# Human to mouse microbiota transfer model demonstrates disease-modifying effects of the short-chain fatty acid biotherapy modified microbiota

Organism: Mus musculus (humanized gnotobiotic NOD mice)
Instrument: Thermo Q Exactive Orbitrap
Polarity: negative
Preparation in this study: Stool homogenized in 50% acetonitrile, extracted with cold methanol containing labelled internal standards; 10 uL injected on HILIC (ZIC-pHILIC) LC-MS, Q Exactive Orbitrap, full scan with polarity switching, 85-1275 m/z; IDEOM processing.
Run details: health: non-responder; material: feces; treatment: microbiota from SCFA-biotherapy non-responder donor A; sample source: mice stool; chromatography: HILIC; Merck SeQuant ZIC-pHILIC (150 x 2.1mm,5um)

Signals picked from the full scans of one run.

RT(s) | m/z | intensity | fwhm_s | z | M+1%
643 | 151.0398 | 1.1e6 | 19 | - | -
643 | 307.0823 | 1.0e6 | 35 | - | -
643 | 142.5427 | 6.6e5 | 15 | - | -
643 | 353.0995 | 6.2e5 | 15 | - | -
643 | 184.0976 | 5.8e5 | 19 | - | -
643 | 322.1145 | 5.2e5 | 11 | - | -
643 | 258.0614 | 4.8e5 | 16 | - | -
643 | 314.0878 | 3.7e5 | 17 | - | -
643 | 273.1100 | 3.1e5 | 14 | - | -
643 | 135.0449 | 2.6e5 | 6 | - | -
644 | 225.0773 | 4.0e5 | 5 | - | -
644 | 311.0768 | 3.8e5 | 21 | - | -
644 | 444.1130 | 3.7e5 | 8 | - | -
645 | 327.1198 | 8.0e5 | 13 | - | -
645 | 155.0098 | 6.5e5 | 10 | - | -
645 | 94.0296 | 5.7e5 | 10 | - | -
645 | 197.0564 | 5.6e5 | 15 | - | -
645 | 484.1468 | 5.2e5 | 8 | - | -
645 | 164.0021 | 4.7e5 | 13 | - | -
645 | 326.0881 | 4.7e5 | 19 | - | -
645 | 162.9599 | 4.7e5 | 33 | - | -
645 | 156.0665 | 3.9e5 | 7 | - | -
645 | 108.0454 | 3.6e5 | 52 | - | -
646 | 147.0319 | 1.4e6 | 16 | - | -
646 | 303.0719 | 1.1e6 | 25 | - | -
646 | 244.0191 | 1.1e6 | 16 | - | -
646 | 332.1218 | 7.3e5 | 12 | - | -
646 | 180.0664 | 7.1e5 | 15 | - | -
646 | 316.1516 | 5.7e5 | 40 | - | -
646 | 162.0481 | 4.6e5 | 11 | - | -
646 | 410.1307 | 4.2e5 | 36 | - | -
646 | 255.0873 | 3.8e5 | 8 | - | -
646 | 343.1628 | 3.5e5 | 9 | - | -
646 | 105.0191 | 3.4e5 | 23 | - | -
646 | 111.0198 | 3.2e5 | 15 | - | -
647 | 438.1036 | 1.2e6 | 17 | - | -
647 | 308.0811 | 1.2e6 | 24 | - | -
647 | 141.0304 | 1.0e6 | 17 | - | -
647 | 389.1555 | 1.0e6 | 45 | - | -
647 | 242.0778 | 6.2e5 | 29 | - | -
647 | 339.0925 | 6.1e5 | 22 | - | -
647 | 457.0632 | 3.9e5 | 12 | - | -
647 | 288.0725 | 3.7e5 | 11 | - | -
648 | 206.0085 | 2.3e6 | 5 | - | -
648 | 188.0352 | 2.1e6 | 13 | - | -
648 | 268.0201 | 1.9e6 | 16 | - | -
648 | 206.0196 | 1.8e6 | 13 | - | -
648 | 215.0827 | 9.0e5 | 15 | - | -
648 | 322.0939 | 5.7e5 | 9 | - | -
648 | 118.0294 | 4.4e5 | 15 | - | -
649 | 282.0290 | 2.2e6 | 15 | - | -
649 | 146.0458 | 2.2e6 | 35 | - | -
649 | 476.1195 | 9.8e5 | 13 | - | -
649 | 215.0924 | 9.1e5 | 55 | - | -
649 | 224.0927 | 7.7e5 | 20 | - | -
649 | 298.1049 | 5.8e5 | 20 | - | -
649 | 136.0401 | 4.6e5 | 25 | - | -
649 | 290.0031 | 4.1e5 | 12 | - | -
649 | 138.0195 | 3.9e5 | 13 | - | -
649 | 289.0556 | 1.8e6 | 15 | - | -
649 | 435.0800 | 1.7e6 | 11 | - | -
649 | 474.1259 | 1.6e6 | 9 | - | -
649 | 246.0517 | 8.2e5 | 9 | - | -
649 | 432.0605 | 6.2e5 | 16 | - | -
649 | 214.0825 | 5.1e5 | 11 | - | -
649 | 330.1671 | 4.5e5 | 23 | - | -
649 | 384.0937 | 4.4e5 | 15 | - | -
649 | 162.0619 | 4.0e5 | 13 | - | -
649 | 194.0577 | 3.8e5 | 11 | - | -
650 | 229.0304 | 1.7e6 | 16 | - | -
650 | 414.1023 | 1.7e6 | 11 | - | -
650 | 229.0185 | 1.3e6 | 26 | - | -
650 | 187.0611 | 1.2e6 | 35 | - | -
650 | 496.1079 | 1.1e6 | 9 | - | -
650 | 169.0506 | 9.3e5 | 20 | - | -
650 | 188.1007 | 8.3e5 | 34 | - | -
650 | 428.1190 | 7.9e5 | 15 | - | -
650 | 293.1140 | 7.3e5 | 19 | - | -
650 | 403.1239 | 6.4e5 | 36 | - | -
650 | 144.0452 | 6.1e5 | 15 | - | -
650 | 132.0450 | 5.7e5 | 15 | - | -
650 | 223.0822 | 5.1e5 | 15 | - | -
650 | 263.0225 | 4.6e5 | 16 | - | -
650 | 232.0723 | 4.3e5 | 10 | - | -
650 | 119.0499 | 3.9e5 | 5 | - | -
651 | 398.0546 | 9.6e5 | 12 | - | -
651 | 318.0829 | 8.2e5 | 15 | - | -
651 | 153.0289 | 7.5e5 | 11 | - | -
651 | 134.0608 | 5.0e5 | 17 | - | -
651 | 479.1328 | 4.2e5 | 9 | - | -
651 | 96.9597 | 4.1e5 | 8 | - | -
651 | 213.0406 | 3.9e5 | 15 | - | -
651 | 398.1084 | 3.5e5 | 8 | - | -
651 | 178.0437 | 3.3e5 | 10 | - | -
651 | 92.0657 | 3.0e5 | 14 | - | -
652 | 351.0555 | 1.6e6 | 15 | - | -
652 | 288.1089 | 8.6e5 | 50 | - | -
652 | 89.0242 | 8.5e5 | 16 | - | -
652 | 333.1301 | 6.7e5 | 35 | - | -
652 | 276.0978 | 5.8e5 | 8 | - | -
652 | 429.1986 | 5.3e5 | 58 | - | -
652 | 358.1501 | 5.2e5 | 20 | - | -
652 | 305.1079 | 4.4e5 | 11 | - | -
652 | 227.0661 | 3.7e5 | 6 | - | -
653 | 255.1099 | 9.6e5 | 14 | - | -
653 | 248.0773 | 8.0e5 | 38 | - | -
653 | 397.1608 | 7.1e5 | 26 | - | -
653 | 252.0875 | 6.4e5 | 51 | - | -
653 | 436.1241 | 4.2e5 | 13 | - | -
653 | 535.1544 | 3.7e5 | 6 | - | -
654 | 274.0930 | 1.6e6 | 55 | - | -
654 | 194.0932 | 7.2e5 | 16 | - | -
654 | 264.0739 | 6.4e5 | 23 | - | -
654 | 368.1204 | 5.9e5 | 10 | - | -
654 | 433.0884 | 5.2e5 | 6 | - | -
654 | 350.0886 | 4.8e5 | 15 | - | -
654 | 271.0939 | 4.4e5 | 16 | - | -
654 | 351.0837 | 4.2e5 | 8 | - | -
655 | 128.0716 | 7.3e5 | 14 | - | -
655 | 258.0613 | 6.2e5 | 16 | - | -
655 | 227.0407 | 5.8e5 | 14 | - | -
655 | 292.0823 | 5.7e5 | 31 | - | -
655 | 281.0660 | 4.6e5 | 15 | - | -
655 | 215.1030 | 2.9e5 | 11 | - | -
656 | 183.0298 | 2.1e6 | 41 | - | -
656 | 272.1255 | 1.8e6 | 20 | - | -
656 | 365.0991 | 6.9e5 | 11 | - | -
656 | 329.0478 | 6.4e5 | 15 | - | -
656 | 108.0504 | 4.0e5 | 11 | - | -
656 | 289.1406 | 4.0e5 | 6 | - | -
656 | 315.1200 | 3.4e5 | 14 | - | -
656 | 341.0873 | 3.3e5 | 19 | - | -
656 | 201.0769 | 3.2e5 | 10 | - | -
656 | 291.1082 | 2.9e5 | 8 | - | -
656 | 87.0086 | 2.8e5 | 26 | - | -
656 | 219.1756 | 2.7e5 | 8 | - | -
656 | 677.4954 | 2.4e5 | 5 | - | -
656 | 198.0769 | 2.4e5 | 6 | - | -
658 | 166.0545 | 1.4e6 | 250 | - | -
658 | 131.0348 | 1.2e6 | 26 | - | -
658 | 175.0247 | 8.4e5 | 18 | - | -
659 | 563.1398 | 2.6e6 | 27 | 1 | 32
659 | 299.1365 | 1.9e6 | 19 | - | -
659 | 261.0876 | 6.8e5 | 21 | - | -
659 | 232.0544 | 3.7e5 | 14 | - | -
659 | 243.0177 | 3.3e5 | 34 | - | -
659 | 275.1126 | 2.5e5 | 17 | - | -
659 | 145.0618 | 2.3e5 | 36 | - | -
659 | 213.0876 | 2.3e5 | 15 | - | -
659 | 279.0982 | 2.2e6 | 15 | - | -
659 | 307.1038 | 7.7e5 | 93 | - | -
659 | 323.0772 | 7.2e5 | 18 | - | -
659 | 236.0545 | 3.6e5 | 23 | - | -
659 | 330.1668 | 3.3e5 | 9 | - | -
659 | 231.0875 | 2.6e5 | 21 | - | -
659 | 227.0666 | 2.5e5 | 12 | - | -
660 | 130.0508 | 3.2e5 | 24 | - | -
660 | 313.0912 | 2.6e5 | 16 | - | -
660 | 298.1054 | 2.4e5 | 6 | - | -
661 | 256.0939 | 1.0e6 | 18 | - | -
661 | 144.0300 | 1.0e6 | 19 | - | -
661 | 126.0196 | 5.3e5 | 15 | - | -
661 | 282.2519 | 3.8e5 | 14 | - | -
661 | 270.1102 | 3.4e5 | 15 | - | -
661 | 150.0421 | 3.3e5 | 13 | - | -
661 | 123.0559 | 2.7e5 | 11 | - | -
661 | 282.0974 | 2.4e5 | 58 | - | -
661 | 173.0090 | 2.4e5 | 11 | - | -
661 | 257.1021 | 2.4e5 | 20 | - | -
661 | 195.0660 | 2.2e5 | 10 | - | -
662 | 137.1044 | 2.0e6 | 16 | - | -
662 | 254.1031 | 6.6e5 | 31 | - | -
662 | 148.0628 | 3.6e5 | 15 | - | -
662 | 199.0723 | 3.1e5 | 24 | - | -
662 | 364.1241 | 2.4e5 | 36 | - | -
663 | 304.1037 | 1.1e6 | 54 | - | -
663 | 120.0503 | 4.9e5 | 15 | - | -
663 | 285.0613 | 4.9e5 | 28 | - | -
663 | 137.0244 | 4.9e5 | 15 | - | -
663 | 325.1149 | 4.5e5 | 16 | - | -
663 | 181.0870 | 4.4e5 | 15 | - | -
663 | 160.0808 | 3.4e5 | 18 | - | -
663 | 213.0515 | 3.2e5 | 20 | - | -
663 | 178.0720 | 2.8e5 | 15 | - | -
663 | 245.1030 | 2.3e5 | 39 | - | -
663 | 159.0666 | 2.2e5 | 14 | - | -
664 | 176.0563 | 1.2e6 | 65 | - | -
664 | 154.0510 | 8.4e5 | 32 | - | -
664 | 276.0733 | 8.0e5 | 19 | - | -
664 | 593.1492 | 4.8e5 | 19 | - | -
664 | 230.1031 | 4.6e5 | 107 | - | -
664 | 431.1186 | 4.6e5 | 39 | - | -
665 | 360.1425 | 9.3e5 | 20 | - | -
665 | 227.1036 | 6.4e5 | 16 | - | -
665 | 241.0828 | 4.5e5 | 21 | - | -
665 | 342.1181 | 2.9e5 | 33 | - | -
665 | 212.0927 | 2.2e5 | 19 | - | -
666 | 251.0229 | 2.9e5 | 17 | - | -
666 | 246.1176 | 2.7e5 | 14 | - | -
667 | 267.0969 | 9.1e5 | 37 | - | -
